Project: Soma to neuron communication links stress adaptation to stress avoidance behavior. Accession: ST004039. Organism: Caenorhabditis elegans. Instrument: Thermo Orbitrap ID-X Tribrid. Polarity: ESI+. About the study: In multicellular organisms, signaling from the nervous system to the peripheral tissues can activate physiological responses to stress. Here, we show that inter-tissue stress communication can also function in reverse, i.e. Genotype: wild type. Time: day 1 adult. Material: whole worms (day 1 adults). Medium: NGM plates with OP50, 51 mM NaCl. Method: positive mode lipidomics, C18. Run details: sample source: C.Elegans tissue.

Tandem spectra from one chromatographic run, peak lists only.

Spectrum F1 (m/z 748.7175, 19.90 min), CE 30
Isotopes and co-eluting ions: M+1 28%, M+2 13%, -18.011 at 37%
	79.3742 ... 9
	88.1120 ... 56
	89.2583 ... 9
	102.1275 ... 100
	124.6359 ... 9
	190.9341 ... 8

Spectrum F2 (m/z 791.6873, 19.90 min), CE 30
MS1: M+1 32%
	125.9366 ... 48
	184.0725 ... 80
	420.0935 ... 51
	535.4656 ... 100

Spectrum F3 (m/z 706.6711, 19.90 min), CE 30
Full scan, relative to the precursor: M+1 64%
	88.1123 ... 67
	102.1280 ... 100
	130.9663 ... 73
	133.9554 ... 68
	339.7429 ... 67

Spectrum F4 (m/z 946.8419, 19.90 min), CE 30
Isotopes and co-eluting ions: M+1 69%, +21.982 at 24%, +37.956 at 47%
	102.1275 ... 100
	109.1014 ... 83
	173.2238 ... 61
	603.5280 ... 92
	663.4470 ... 70

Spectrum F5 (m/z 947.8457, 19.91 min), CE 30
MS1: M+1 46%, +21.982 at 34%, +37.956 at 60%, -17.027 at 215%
	102.1277 ... 60
	109.1011 ... 63
	121.1009 ... 71
	135.1169 ... 60
	149.1322 ... 44
	538.6652 ... 39
	601.5211 ... 87
	615.5348 ... 81
	617.5436 ... 100
	645.4864 ... 76

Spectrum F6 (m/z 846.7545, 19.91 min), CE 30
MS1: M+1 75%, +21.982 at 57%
	95.0854 ... 78
	102.1281 ... 100
	109.1015 ... 50
	135.1173 ... 56
	184.0747 ... 63
	480.8814 ... 40
	484.9473 ... 47
	559.4793 ... 47
	705.6710 ... 87
	723.5238 ... 48

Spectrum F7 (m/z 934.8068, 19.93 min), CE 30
	102.1279 ... 87
	109.1013 ... 62
	121.1008 ... 53
	135.1170 ... 61
	261.2227 ... 46
	587.5056 ... 58
	603.5257 ... 65
	605.5523 ... 57
	632.4764 ... 100
	899.7876 ... 45

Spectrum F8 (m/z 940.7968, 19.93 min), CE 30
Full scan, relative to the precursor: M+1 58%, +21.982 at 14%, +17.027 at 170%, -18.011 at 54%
	107.0854 ... 37
	109.1010 ... 56
	119.0853 ... 40
	121.1010 ... 58
	135.1171 ... 40
	143.8537 ... 32
	184.0733 ... 64
	339.2907 ... 32
	603.4228 ... 29
	603.5384 ... 100

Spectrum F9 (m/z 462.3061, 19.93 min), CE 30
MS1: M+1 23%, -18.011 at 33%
	62.8252 ... 12
	88.1119 ... 100
	102.1272 ... 51
	135.7736 ... 12
	170.4497 ... 10
	340.6223 ... 10

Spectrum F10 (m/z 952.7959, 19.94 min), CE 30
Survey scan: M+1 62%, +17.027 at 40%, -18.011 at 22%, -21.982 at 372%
	102.1268 ... 81
	121.1014 ... 77
	184.0733 ... 68
	192.2440 ... 62
	214.0310 ... 68
	355.0744 ... 52
	582.2661 ... 56
	617.5504 ... 100

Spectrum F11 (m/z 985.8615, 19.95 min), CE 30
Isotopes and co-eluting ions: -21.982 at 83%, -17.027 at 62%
	282.2773 ... 15
	310.3110 ... 52
	311.3131 ... 30
	577.5229 ... 63
	578.5213 ... 100

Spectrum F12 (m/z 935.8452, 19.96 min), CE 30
	102.1276 ... 98
	103.9679 ... 40
	105.0698 ... 41
	109.1005 ... 72
	244.8199 ... 29
	327.2843 ... 38
	632.4745 ... 49
	633.4807 ... 100
	666.4619 ... 49
	667.4659 ... 50

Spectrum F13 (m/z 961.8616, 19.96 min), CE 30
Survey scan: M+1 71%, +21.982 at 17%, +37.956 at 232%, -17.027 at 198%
	102.1276 ... 100
	105.2418 ... 12
	116.2512 ... 11
	119.2885 ... 12
	143.6033 ... 11
	199.5038 ... 11
	268.4452 ... 11
	305.3469 ... 11

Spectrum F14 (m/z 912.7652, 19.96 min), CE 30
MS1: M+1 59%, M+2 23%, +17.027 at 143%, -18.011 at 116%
	121.1016 ... 84
	131.0857 ... 74
	133.1016 ... 71
	135.1171 ... 72
	173.1334 ... 73
	201.1639 ... 62
	267.2114 ... 84
	277.2182 ... 75
	285.2216 ... 100
	325.2748 ... 91

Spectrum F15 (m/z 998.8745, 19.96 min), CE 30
	109.1007 ... 7
	111.1173 ... 2
	123.1169 ... 3
	135.1168 ... 2
	265.2530 ... 6
	310.3103 ... 29
	591.5345 ... 100
	592.5381 ... 11

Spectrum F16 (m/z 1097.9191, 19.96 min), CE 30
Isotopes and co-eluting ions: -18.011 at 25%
	120.5315 ... 18
	200.2966 ... 18
	310.3105 ... 41
	603.5372 ... 100
	912.0290 ... 16

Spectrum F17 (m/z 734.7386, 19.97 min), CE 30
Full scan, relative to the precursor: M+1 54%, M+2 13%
	88.1119 ... 100

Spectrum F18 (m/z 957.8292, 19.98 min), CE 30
	104.9648 ... 67
	491.9007 ... 54
	617.5469 ... 61
	618.5599 ... 100
	625.5411 ... 52
	723.7862 ... 57
	843.7742 ... 53

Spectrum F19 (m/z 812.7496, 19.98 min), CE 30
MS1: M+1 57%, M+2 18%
	88.1119 ... 100
	102.1276 ... 4
	437.6026 ... 2
	764.3533 ... 2

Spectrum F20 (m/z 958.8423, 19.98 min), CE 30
	102.1278 ... 100
	137.3667 ... 55
	205.7985 ... 49
	394.3255 ... 44

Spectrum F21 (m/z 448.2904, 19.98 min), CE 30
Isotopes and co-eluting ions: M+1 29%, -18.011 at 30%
	68.0844 ... 8
	73.6141 ... 7
	87.6764 ... 8
	88.1118 ... 100
	96.2225 ... 8
	102.1279 ... 25
	149.6795 ... 8

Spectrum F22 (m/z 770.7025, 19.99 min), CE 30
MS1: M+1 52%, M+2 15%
	184.0731 ... 100
	216.1112 ... 81
	258.9219 ... 76
	268.0520 ... 77
	487.3743 ... 90
	719.9659 ... 75

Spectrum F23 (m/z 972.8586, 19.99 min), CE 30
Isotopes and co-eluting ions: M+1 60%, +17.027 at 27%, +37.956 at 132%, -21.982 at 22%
	102.1277 ... 26
	123.1176 ... 6
	310.3110 ... 27
	565.5187 ... 100
	566.5196 ... 18
	622.3705 ... 7

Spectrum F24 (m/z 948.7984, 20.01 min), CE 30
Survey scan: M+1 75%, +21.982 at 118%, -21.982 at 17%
	102.1278 ... 100
	109.1021 ... 30
	135.1172 ... 31
	316.7224 ... 24
	417.0611 ... 27
	506.4384 ... 25
	559.8358 ... 26
	601.5284 ... 51
	615.5349 ... 42
	617.5504 ... 53

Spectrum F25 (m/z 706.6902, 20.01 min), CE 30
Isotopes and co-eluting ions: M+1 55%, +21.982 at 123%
	88.1121 ... 100
	96.1180 ... 73
	229.2823 ... 50
	337.8633 ... 49
	551.3329 ... 78
	599.1852 ... 60

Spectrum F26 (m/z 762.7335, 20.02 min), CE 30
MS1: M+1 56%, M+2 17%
	88.1120 ... 100

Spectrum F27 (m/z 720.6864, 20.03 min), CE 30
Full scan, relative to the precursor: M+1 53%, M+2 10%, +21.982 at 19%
	88.1122 ... 100
	97.1011 ... 86
	191.2241 ... 85
	458.0650 ... 83

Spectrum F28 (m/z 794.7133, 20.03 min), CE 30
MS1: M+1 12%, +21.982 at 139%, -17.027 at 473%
	140.9900 ... 52
	184.0744 ... 100
	204.0425 ... 47
	279.2610 ... 43
	448.2122 ... 47

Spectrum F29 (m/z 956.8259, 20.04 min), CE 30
	119.0861 ... 94
	133.8969 ... 64
	179.1427 ... 84
	617.5550 ... 100

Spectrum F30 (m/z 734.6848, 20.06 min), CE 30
	88.1120 ... 100
